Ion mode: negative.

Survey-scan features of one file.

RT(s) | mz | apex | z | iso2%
1115 | 236.839 | 2.0e0 | - | -
1116 | 150.918 | 9.6e0 | - | -
1116 | 130.889 | 9.1e0 | - | -
1116 | 274.854 | 5.1e0 | - | -
1116 | 617.643 | 4.1e0 | - | -
1116 | 159.894 | 1.1e1 | - | -
1116 | 651.682 | 2.0e0 | - | -
1117 | 217.867 | 2.3e1 | - | -
1117 | 492.762 | 4.1e0 | - | -
1117 | 134.871 | 4.1e0 | - | -
1117 | 245.851 | 3.0e0 | - | -
1117 | 142.891 | 2.0e0 | - | -
1118 | 158.893 | 7.1e0 | - | -
1118 | 387.790 | 7.1e0 | - | -
1118 | 118.989 | 6.1e0 | - | -
1118 | 416.808 | 4.3e0 | - | -
1118 | 539.731 | 4.1e0 | - | -
1118 | 372.788 | 3.0e0 | - | -
1118 | 263.872 | 2.6e1 | - | -
1118 | 160.896 | 1.5e1 | - | -
1118 | 105.936 | 6.1e0 | - | -
1118 | 323.897 | 3.0e0 | - | -
1118 | 287.807 | 2.0e0 | - | -
1119 | 100.957 | 8.1e0 | - | -
1119 | 184.888 | 3.0e0 | - | -
1120 | 134.864 | 4.1e0 | - | -
1120 | 242.884 | 2.0e0 | - | -
1120 | 163.888 | 2.0e0 | - | -
1120 | 473.750 | 2.0e0 | - | -
1121 | 346.802 | 5.2e0 | - | -
1121 | 128.931 | 4.6e0 | - | -
1121 | 554.726 | 4.1e0 | - | -
1121 | 184.888 | 3.0e0 | - | -
1122 | 453.770 | 1.1e1 | - | -
1122 | 132.870 | 2.0e0 | - | -
1122 | 161.890 | 1.0e1 | - | -
1122 | 543.725 | 3.0e0 | - | -
1123 | 229.026 | 5.1e0 | - | -
1123 | 376.810 | 4.1e0 | - | -
1123 | 365.809 | 2.0e0 | - | -
1124 | 148.902 | 3.0e0 | - | -
1124 | 411.859 | 2.0e0 | - | -
1124 | 162.897 | 2.0e1 | - | -
1124 | 136.905 | 3.3e0 | - | -
1124 | 544.701 | 2.0e0 | - | -
1125 | 159.889 | 1.2e1 | - | -
1125 | 101.943 | 8.7e0 | - | -
1125 | 335.812 | 6.1e0 | - | -
1125 | 174.961 | 3.0e0 | - | -
1126 | 130.929 | 3.0e0 | - | -
1126 | 117.927 | 6.1e0 | - | -
1127 | 627.701 | 5.1e0 | - | -
1127 | 217.863 | 2.0e1 | - | -
1128 | 260.862 | 8.1e0 | - | -
1128 | 104.925 | 4.1e0 | - | -
1128 | 270.848 | 3.0e0 | - | -
1128 | 469.757 | 8.1e0 | - | -
1128 | 401.802 | 3.0e0 | - | -
1129 | 144.956 | 4.1e0 | - | -
1129 | 352.854 | 1.0e1 | - | -
1130 | 160.893 | 1.2e1 | - | -
1130 | 378.784 | 4.4e0 | - | -
1130 | 602.694 | 3.0e0 | - | -
1130 | 508.751 | 2.0e0 | - | -
1130 | 134.988 | 1.3e1 | - | -
1130 | 176.841 | 3.0e0 | - | -
1131 | 296.801 | 4.1e0 | - | -
1131 | 158.896 | 9.3e0 | - | -
1132 | 116.926 | 1.8e1 | - | -
1132 | 525.709 | 5.1e0 | - | -
1133 | 151.925 | 4.1e0 | - | -
1133 | 344.872 | 3.0e0 | - | -
1134 | 156.899 | 9.3e0 | - | -
1134 | 533.722 | 5.1e0 | - | -
1134 | 129.883 | 4.1e0 | - | -
1134 | 173.871 | 2.2e1 | - | -
1134 | 174.881 | 1.7e1 | - | -
1134 | 115.922 | 7.6e0 | - | -
1134 | 215.875 | 4.1e0 | - | -
1134 | 615.732 | 3.0e0 | - | -
1135 | 307.863 | 1.1e1 | - | -
1135 | 104.923 | 2.0e0 | - | -
1135 | 469.783 | 1.0e1 | - | -
1136 | 218.870 | 1.8e1 | - | -
1137 | 189.860 | 2.0e0 | - | -
1137 | 118.994 | 6.1e0 | - | -
1137 | 475.815 | 4.1e0 | - | -
1138 | 159.898 | 1.0e1 | - | -
1138 | 537.713 | 6.1e0 | - | -
1138 | 334.800 | 5.1e0 | - | -
1138 | 683.683 | 2.0e0 | - | -
1139 | 146.939 | 2.2e1 | - | -
1139 | 103.923 | 1.5e1 | - | -
1139 | 143.895 | 3.0e0 | - | -
1139 | 186.873 | 3.0e0 | - | -
1139 | 281.937 | 2.0e0 | - | -
1140 | 194.908 | 5.2e0 | - | -
1140 | 129.938 | 3.0e0 | - | -
1140 | 263.873 | 1.6e1 | - | -
1140 | 129.883 | 4.1e0 | - | -
